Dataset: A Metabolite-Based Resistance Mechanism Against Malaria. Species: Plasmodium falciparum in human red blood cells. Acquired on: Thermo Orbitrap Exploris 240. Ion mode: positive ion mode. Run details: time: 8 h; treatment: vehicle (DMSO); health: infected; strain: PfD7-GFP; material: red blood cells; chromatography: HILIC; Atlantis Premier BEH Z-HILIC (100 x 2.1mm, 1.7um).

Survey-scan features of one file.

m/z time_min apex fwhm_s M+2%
158.1537 0.79 7.5e4 6 -
368.2636 0.79 7.4e4 6 -
763.4910 0.79 7.1e4 7 -
741.9797 0.79 7.0e4 6 -
372.2740 0.79 6.5e4 6 -
526.3941 0.79 6.4e4 6 -
609.3997 0.79 6.0e4 5 -
296.2580 0.79 5.9e4 8 -
329.1491 0.80 4.6e5 6 -
269.1281 0.80 3.9e5 5 -
254.1020 0.80 3.4e5 6 -
392.2175 0.80 2.4e5 5 -
178.0859 0.80 1.6e5 4 -
210.1122 0.80 1.6e5 5 -
331.1283 0.80 1.5e5 7 -
311.1849 0.80 1.3e5 6 -
697.4519 0.80 1.3e5 9 -
271.1074 0.80 1.3e5 5 -
675.4389 0.80 1.2e5 6 -
293.1955 0.80 1.0e5 5 -
344.2425 0.80 9.6e4 6 -
631.4128 0.80 9.4e4 7 -
299.1385 0.80 9.0e4 6 -
310.2220 0.80 8.3e4 9 -
286.2008 0.80 7.8e4 5 -
361.1752 0.80 7.2e4 6 -
382.2793 0.80 7.0e4 7 -
328.2113 0.80 6.2e4 6 -
277.1794 0.80 5.9e4 5 -
358.2583 0.80 5.8e4 5 -
335.2787 0.80 5.8e4 5 -
358.2220 0.80 5.8e4 6 -
228.1954 0.82 4.2e5 7 -
375.1545 0.82 4.0e5 10 -
625.1774 0.82 1.3e5 10 49
367.2684 0.82 1.3e5 6 -
369.1414 0.82 1.2e5 4 -
330.2270 0.82 1.1e5 6 -
478.1965 0.82 9.1e4 7 -
267.1588 0.82 8.7e4 7 -
